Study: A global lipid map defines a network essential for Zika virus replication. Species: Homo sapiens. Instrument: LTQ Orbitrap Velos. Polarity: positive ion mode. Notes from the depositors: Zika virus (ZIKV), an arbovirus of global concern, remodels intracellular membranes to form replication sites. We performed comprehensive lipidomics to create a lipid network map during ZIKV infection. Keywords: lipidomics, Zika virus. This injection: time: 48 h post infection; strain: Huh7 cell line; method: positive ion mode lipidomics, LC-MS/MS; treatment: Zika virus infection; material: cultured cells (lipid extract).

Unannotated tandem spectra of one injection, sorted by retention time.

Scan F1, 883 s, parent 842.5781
438.212:24 463.227:19 511.319:37 600.715:20 657.478:32 755.498:34 782.591:32 783.540:28 784.566:100 824.572:45

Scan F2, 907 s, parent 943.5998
319.120:57 625.522:100 638.365:18 639.240:68 661.578:8 683.530:13 701.483:42 806.708:7 883.880:8 925.651:14

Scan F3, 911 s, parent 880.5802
258.101:46 286.927:31 287.928:5 575.541:46 623.559:100 624.326:6 695.648:5 779.487:39 822.378:14 862.620:9

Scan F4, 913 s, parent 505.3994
219.078:12 266.293:63 299.200:13 393.694:23 430.447:20 435.421:35 447.261:38 474.280:57 487.408:100 489.322:29

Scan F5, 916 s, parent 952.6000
302.127:100 547.444:8 573.430:7 575.631:37 624.365:13 651.602:100 665.670:9 807.620:48 892.781:6 894.551:8

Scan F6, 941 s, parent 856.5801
208.042:12 258.110:45 599.480:68 649.544:10 671.622:100 710.738:8 755.580:28 769.577:82 798.597:8 838.637:8

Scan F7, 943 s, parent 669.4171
211.257:4 308.199:100 309.203:70 361.354:27 362.250:50 571.619:8 611.341:18 651.553:38

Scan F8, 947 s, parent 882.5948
258.021:46 283.011:25 623.556:16 625.547:100 641.501:7 697.412:9 781.508:38 795.430:15 800.570:19 824.496:18

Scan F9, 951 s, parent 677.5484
184.073:100 185.077:29 186.078:12

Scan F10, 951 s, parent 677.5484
184.107:100 185.082:33 186.152:12 659.632:10

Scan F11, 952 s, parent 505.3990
221.019:13 233.241:26 283.251:21 284.146:19 357.818:33 363.374:13 471.493:21 487.518:100 488.479:41 496.752:49

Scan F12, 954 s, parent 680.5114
184.073:100 185.077:27 186.078:12

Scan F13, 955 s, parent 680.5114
184.073:100 185.084:32 186.067:15

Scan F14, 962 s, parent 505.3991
133.143:27 341.316:18 356.128:20 363.422:42 418.494:18 444.229:44 447.211:77 465.508:18 469.519:35 497.213:100

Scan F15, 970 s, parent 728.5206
184.062:100 544.506:4 545.478:5 668.485:26 669.489:31

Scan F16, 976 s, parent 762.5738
184.073:100 337.272:13 401.974:5 402.449:4 550.323:6 550.709:5 577.508:12 584.334:5 615.052:4 621.487:25

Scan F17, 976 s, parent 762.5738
576.587:6 577.551:20 621.502:57 704.572:100 732.016:3

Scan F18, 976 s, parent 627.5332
177.108:14 247.237:13 265.212:42 271.189:20 289.199:11 339.247:100 341.243:11 345.287:66 553.480:10 627.541:76

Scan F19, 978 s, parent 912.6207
651.786:4 652.610:24 727.695:6 827.655:3 854.603:100

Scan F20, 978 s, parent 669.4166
109.101:11 120.966:20 499.240:100 500.245:17 549.489:38 550.496:9 555.302:67 556.310:11 571.466:23 611.362:9

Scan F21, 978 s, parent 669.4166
308.328:4 544.429:4 545.507:7 549.461:14 571.502:100 611.411:60

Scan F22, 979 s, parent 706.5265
184.073:100 185.077:24 186.078:10

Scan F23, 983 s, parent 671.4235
530.423:26 551.628:18 572.458:89 573.502:94 611.489:14 612.364:100 613.352:92 642.224:14 653.692:17 654.487:16

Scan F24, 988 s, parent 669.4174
283.194:4 432.992:5 545.531:13 549.493:15 570.675:7 571.473:100 611.372:73

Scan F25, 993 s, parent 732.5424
184.029:100 184.994:30 185.991:12

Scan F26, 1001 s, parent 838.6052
513.613:6 514.626:6 651.758:8 652.746:15 653.607:100 753.681:4 780.684:68

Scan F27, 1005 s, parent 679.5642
184.073:100 185.077:30 186.078:13

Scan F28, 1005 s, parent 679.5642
184.039:100 185.040:32 186.029:13 661.577:6

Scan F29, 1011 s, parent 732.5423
184.075:100 185.081:27 186.088:10

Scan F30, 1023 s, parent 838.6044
651.506:8 652.529:11 653.518:100 697.491:7 780.530:14
